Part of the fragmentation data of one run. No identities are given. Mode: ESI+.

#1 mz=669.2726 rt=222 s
strong (>30%): 669.273 353.099
medium (5-30%): 609.252 337.104 549.240 610.250 354.100
weak (<5%): 667.345 227.135 489.209 169.097 667.410 611.268 369.173 666.424 666.385 149.056 337.212 191.066 229.136 188.111 667.260

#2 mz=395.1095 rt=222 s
strong (>30%): 395.111
medium (5-30%): 393.217 187.069 149.055 233.075 377.269 163.072 151.109 231.102 231.174 224.090 378.268 261.107 232.123 105.028 131.080 189.076 117.088 209.066 223.021 257.113 393.258

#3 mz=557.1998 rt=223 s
strong (>30%): 557.197
medium (5-30%): 143.099 201.126 321.204 261.107 365.137 361.197 213.117 317.152 521.343 555.291 503.322 441.212 337.108 347.216 175.113 191.067 273.121
weak (<5%): 181.111 183.106 265.160 318.212

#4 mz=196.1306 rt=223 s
strong (>30%): 196.130
medium (5-30%): 82.982 150.127 105.026 139.049 167.065 193.096 140.085 150.103
weak (<5%): 158.080 180.144 104.947 89.055 149.128 151.104 130.047 149.055 151.071 185.093 114.058

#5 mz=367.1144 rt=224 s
strong (>30%): 367.114
medium (5-30%): 365.135
weak (<5%): 365.237 159.119 341.098 365.181 149.055 133.102 201.110 233.077 167.103 315.195 347.184 351.215 271.201 279.118 109.059 175.094 282.168 340.186 298.067 347.157

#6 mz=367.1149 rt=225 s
strong (>30%): 367.115
medium (5-30%): 365.134
weak (<5%): 233.076 365.194 201.121 365.226 347.255 123.040 207.141 365.257 251.131 177.051 333.202 149.056 341.101 221.150 243.096 281.132 351.183 297.124 307.096

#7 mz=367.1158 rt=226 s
strong (>30%): 367.112 365.134
weak (<5%): 329.192 349.142 259.090 365.196 139.114 365.072 149.054 243.104 131.085 151.029 161.130 179.087 247.132 152.990 224.084 240.142 145.094 115.071 198.142 126.094

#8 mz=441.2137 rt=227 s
strong (>30%): 149.056 439.133 233.078 193.083
medium (5-30%): 117.088 439.251 307.120 365.165 173.079 163.072 261.124 150.056 285.016 441.208 211.090 149.091 425.248 439.330 233.141 89.053 159.067 172.085

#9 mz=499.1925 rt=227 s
strong (>30%): 499.190 261.109
medium (5-30%): 149.055 262.109 497.236 263.114 289.145 254.135 497.314 143.127
weak (<5%): 293.172 379.201 261.057 496.321 349.151 184.066 259.094 287.122 383.114 209.122 461.282 195.099

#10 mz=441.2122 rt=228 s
strong (>30%): 149.055 439.136 163.072 233.074
medium (5-30%): 117.087 193.084 159.062 307.114 173.082 231.119 89.053 365.169 150.059 439.265 115.033 193.119 171.100 406.269 291.192 381.086 233.153 133.097

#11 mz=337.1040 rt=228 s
strong (>30%): 337.104
medium (5-30%): 335.218 335.084
weak (<5%): 335.185 221.153 195.111 171.100 221.124 291.195 291.161 149.050 181.116 230.033 226.074 99.069 201.121 317.708 209.113 248.097 321.160 334.239 167.073

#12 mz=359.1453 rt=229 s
strong (>30%): 359.146
medium (5-30%): 357.208 163.070 105.027 157.097 167.100 314.092 240.076 273.111 189.110 97.059 131.076 190.085 223.168 248.117 183.064 207.092 191.061 195.135 113.043 123.080 254.083

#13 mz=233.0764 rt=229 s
strong (>30%): 233.077
weak (<5%): 134.967 196.085 205.075 209.063 220.104 224.125 207.059 220.043 220.788 123.032 141.012 149.086 209.150 133.097 105.027

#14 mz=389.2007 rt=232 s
strong (>30%): 266.126 238.095 329.150
medium (5-30%): 210.064 154.000 333.104 182.031 219.062 306.996 352.294 140.004 275.131 149.060 237.120 273.140 267.135
weak (<5%): 195.044 330.152 331.156 223.123 346.068 370.198

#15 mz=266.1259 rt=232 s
strong (>30%): 153.999 182.031 219.059 163.006 140.001 191.036 210.057 249.155 238.094
medium (5-30%): 163.073 237.064 211.064 266.128 114.001 201.042 99.074 183.043 190.985 209.032 163.153 211.025 95.083

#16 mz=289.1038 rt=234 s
strong (>30%): 289.103
medium (5-30%): 159.024 105.006 204.127 229.077 152.116 113.056 124.096 213.086 93.063 135.035 202.055
weak (<5%): 156.004 179.105 244.085 251.122 193.099 252.083 285.049 201.066 217.108 259.176

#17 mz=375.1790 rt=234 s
strong (>30%): 375.177
weak (<5%): 149.057 373.239 373.192 355.166 373.161 149.090 159.113 255.156 193.092 211.092 236.206 229.156 91.046 317.187 319.174 181.010 192.104 201.142 279.067 133.081 194.150

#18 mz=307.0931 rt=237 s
strong (>30%): 307.094
medium (5-30%): 147.117 256.120 119.071 285.071 123.041 160.049 305.169 305.126 227.065 161.097 177.123 179.141 278.164 125.128 175.042 199.148 211.122 293.216 269.023 251.234 127.074

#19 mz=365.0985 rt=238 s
strong (>30%): 365.098
medium (5-30%): 251.029 181.045 217.044 149.056 321.115 195.042 363.205 307.183
weak (<5%): 211.091 218.156 313.102 153.037 275.080 177.115 363.259 195.107 325.176 243.096 125.094 261.225 308.174

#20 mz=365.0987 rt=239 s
strong (>30%): 365.099
weak (<5%): 105.026 180.989 363.208 99.037 181.040 248.165 321.146 149.061 363.266 331.110 151.083 363.179 189.123 363.135 123.042 135.014 321.048 113.055 198.997 246.112 295.043

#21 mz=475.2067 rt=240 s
strong (>30%): 475.204 163.073 149.018
medium (5-30%): 415.188 89.054 361.125 164.077 257.097 473.249 455.300 473.205 237.078
weak (<5%): 223.096 221.117 416.191 135.113 143.102 260.140 293.212 123.078 207.064 345.127

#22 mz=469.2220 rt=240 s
strong (>30%): 259.131 303.157 261.108 260.135 149.056
medium (5-30%): 277.142 105.029 233.077 467.304 262.099 467.260 304.157 455.294 189.102 241.128 467.171 467.372 149.028 225.112 209.145 161.029 321.104

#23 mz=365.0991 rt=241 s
strong (>30%): 365.099
medium (5-30%): 180.984 237.049 363.212
weak (<5%): 198.999 255.068 311.127 162.973 123.112 342.131 201.125 308.043 119.085 249.187 203.133 223.137 292.124 153.091 311.267 186.115 196.143 227.076

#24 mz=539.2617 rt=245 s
strong (>30%): 187.049 299.174 479.241 243.115
medium (5-30%): 188.054 300.180 419.215 244.117 363.157 423.177 105.063 155.101 143.099 149.059 359.203 205.060 125.090 161.126
weak (<5%): 321.145 107.084 537.341 161.089

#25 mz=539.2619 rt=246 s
strong (>30%): 187.049 299.175 243.115 479.237
medium (5-30%): 480.237 188.052 244.118 423.177 419.216 125.091 175.147 105.062 523.369 227.162 420.222 521.341 155.109 377.209 245.185 127.107 141.089 225.148

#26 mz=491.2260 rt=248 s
strong (>30%): 491.224 334.095
medium (5-30%): 149.055 489.322 271.111 475.107 105.026 221.110 369.191
weak (<5%): 163.067 489.283 371.085 488.313 143.106 335.100 355.151 197.004 272.116 473.361 489.200 137.129 282.173

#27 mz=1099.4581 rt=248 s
strong (>30%): 1099.456
medium (5-30%): 1039.436
weak (<5%): 1040.445 919.382 979.403 980.416 1096.516 799.353 1095.504 859.387 619.288 920.393 1017.997 477.261 739.339 740.325 904.645 1041.437 183.115 933.916 291.164 417.247

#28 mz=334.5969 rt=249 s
strong (>30%): 149.056 150.059
medium (5-30%): 105.028 178.996 215.021 197.008 267.052 285.064 160.986
weak (<5%): 151.064 273.067 106.032

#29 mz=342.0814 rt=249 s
strong (>30%): 149.055 105.028 283.026
medium (5-30%): 163.073 265.015 238.997 284.025 342.082 281.029 212.984 340.108 106.031 196.951 150.061 220.987 285.031
weak (<5%): 194.970 182.972 301.042 267.016 230.985 240.001

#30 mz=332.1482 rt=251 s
strong (>30%): 149.056
medium (5-30%): 150.058
weak (<5%): 105.029

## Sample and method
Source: Homo sapiens
MS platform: maXis
Material: skin
Clinical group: healthy
Data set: DrugMetabolism
Tags: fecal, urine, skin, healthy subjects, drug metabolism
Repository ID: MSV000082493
